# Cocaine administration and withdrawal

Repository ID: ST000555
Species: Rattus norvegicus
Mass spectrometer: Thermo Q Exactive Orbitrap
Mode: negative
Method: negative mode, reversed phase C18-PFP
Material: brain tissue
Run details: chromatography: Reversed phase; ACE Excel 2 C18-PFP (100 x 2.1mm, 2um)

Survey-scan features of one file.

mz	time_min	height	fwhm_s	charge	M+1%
835.4	5.22	9.8e3	2	-	-
430.4	5.22	9.2e3	2	-	-
836.5	5.22	8.5e3	4	-	-
729.5	5.22	8.3e3	2	-	-
324.2	5.22	8.1e3	2	-	-
164.2	5.22	7.5e3	2	-	-
749.6	5.22	6.9e3	3	-	-
316.3	5.22	6.4e3	6	-	-
977.8	5.22	6.2e3	4	-	-
540.1	5.22	6.1e3	5	-	-
406.3	5.22	6.0e3	4	-	-
604.6	5.23	3.7e4	2	-	-
876.2	5.23	2.8e4	2	1	58
685.3	5.23	2.7e4	3	-	-
810.7	5.23	2.7e4	3	-	-
415.1	5.23	2.4e4	5	-	-
516.2	5.23	2.2e4	2	-	-
606.0	5.23	1.9e4	4	-	-
578.5	5.23	1.8e4	2	-	-
864.3	5.23	1.3e4	9	-	-
115.0	5.23	1.3e4	4	-	-
714.5	5.23	1.2e4	3	1	56
730.8	5.23	1.1e4	6	-	-
522.5	5.23	1.0e4	4	-	-
932.5	5.23	9.6e3	4	-	-
628.6	5.23	9.6e3	3	-	-
466.2	5.23	8.2e3	4	-	-
996.1	5.23	6.7e3	3	-	-
435.3	5.23	3.9e4	2	1	29
546.8	5.23	3.9e4	2	-	-
952.1	5.23	2.8e4	3	-	-
892.3	5.23	2.3e4	3	-	-
361.3	5.23	2.2e4	3	-	-
580.8	5.23	2.1e4	3	-	-
479.3	5.23	2.0e4	2	-	-
353.5	5.23	2.0e4	4	-	-
526.3	5.23	1.8e4	2	-	-
744.4	5.23	1.8e4	3	-	-
173.1	5.23	1.6e4	2	-	-
487.5	5.23	1.5e4	2	-	-
